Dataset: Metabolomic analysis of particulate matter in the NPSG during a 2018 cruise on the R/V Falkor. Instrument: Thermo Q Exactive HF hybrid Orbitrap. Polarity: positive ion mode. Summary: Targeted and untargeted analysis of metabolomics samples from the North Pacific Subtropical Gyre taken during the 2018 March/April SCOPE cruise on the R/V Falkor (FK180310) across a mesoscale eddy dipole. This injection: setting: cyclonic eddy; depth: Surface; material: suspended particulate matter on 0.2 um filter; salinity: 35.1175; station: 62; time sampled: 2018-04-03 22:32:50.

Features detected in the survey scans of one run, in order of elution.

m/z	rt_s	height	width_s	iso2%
261.946	1164	5.1e4	84	-
238.951	1164	4.7e4	92	-
236.953	1165	1.1e5	135	-
239.964	1165	3.6e4	120	-
154.948	1165	5.9e4	182	-
267.977	1166	4.0e4	163	-
94.546	1171	1.7e5	16	-
303.959	1171	5.3e4	131	-
302.925	1173	8.6e4	74	-
221.023	1173	7.9e4	195	-
95.050	1173	7.2e4	5	-
101.028	1173	4.1e4	110	-
221.987	1173	4.0e4	103	-
94.547	1180	1.4e5	21	-
219.989	1182	1.3e5	119	-
95.050	1182	7.1e4	13	-
94.547	1188	1.5e5	14	-
178.963	1189	7.2e4	90	-
304.922	1190	3.9e4	68	-
175.119	1191	3.2e5	4	-
118.035	1193	2.2e5	245	-
94.546	1194	1.8e5	17	-
368.897	1194	8.6e4	53	-
218.955	1194	8.1e4	74	-
157.029	1194	7.2e4	302	-
116.002	1195	2.3e5	247	-
177.055	1195	4.9e4	380	-
196.974	1195	4.3e4	107	-
119.036	1195	3.8e4	127	-
220.920	1196	1.0e5	102	-
111.092	1197	3.3e5	4	-
113.108	1197	3.2e5	77	-
103.087	1197	2.8e5	4	-
97.076	1197	2.6e5	4	-
115.087	1197	1.9e5	4	-
113.071	1197	1.8e5	4	-
109.076	1197	1.6e5	4	-
367.094	1197	1.6e5	4	-
128.082	1197	1.4e5	7	-
140.082	1197	1.4e5	4	-
127.087	1197	1.3e5	4	-
95.061	1197	1.1e5	4	-
195.975	1197	1.0e5	205	-
152.082	1197	8.5e4	5	-
138.066	1197	6.6e4	6	-
130.967	1197	6.0e4	95	-
139.087	1197	5.5e4	13	-
274.274	1197	5.4e4	17	-
290.269	1197	3.7e4	30	-
95.050	1198	6.9e4	11	-
220.990	1198	3.8e4	87	-
244.935	1199	1.7e5	85	-
303.926	1202	4.0e4	89	-
94.546	1204	1.7e5	17	-
95.050	1206	6.0e4	4	-
285.928	1206	5.2e4	57	-
222.953	1208	6.8e4	92	-
165.064	1209	4.1e4	51	-
260.913	1212	9.4e4	76	-
328.905	1212	4.2e4	55	-
94.546	1213	1.6e5	18	-
286.924	1213	5.1e4	54	-
288.924	1213	4.0e4	72	-
245.935	1214	4.8e4	76	-
370.895	1214	3.8e4	51	-
246.932	1217	4.8e4	81	-
104.908	1217	4.1e4	227	-
95.050	1218	7.5e4	15	-
140.997	1218	5.7e4	251	-
284.927	1221	1.9e5	63	-
350.899	1221	1.2e5	58	-
654.778	1225	4.3e4	6	-
497.830	1226	4.7e4	6	-
163.033	1228	3.1e5	19	-
175.119	1229	2.0e5	49	-
78.956	1229	9.6e4	15	-
98.991	1230	1.1e5	16	-
550.812	1230	3.8e4	7	-
140.017	1231	8.4e4	15	-
614.795	1231	6.4e4	9	-
164.034	1231	3.9e4	6	-
72.081	1232	1.7e5	487	-
166.144	1232	4.2e4	77	-
161.999	1233	2.2e5	18	-
341.157	1233	6.1e4	10	-
180.940	1233	5.2e4	10	-
165.031	1233	4.7e4	14	-
94.546	1234	1.8e5	13	-
80.980	1234	1.6e5	16	-
96.045	1234	4.3e4	439	-
152.107	1234	3.6e4	5	-
416.871	1234	1.1e5	36	-
83.038	1234	6.7e4	13	-
83.536	1234	5.6e4	25	-
212.128	1234	4.4e4	4	-
203.956	1235	2.9e5	28	-
160.965	1235	1.7e5	42	-
128.876	1235	5.3e4	5	-
300.905	1235	4.5e4	62	-
148.967	1236	7.3e4	13	-
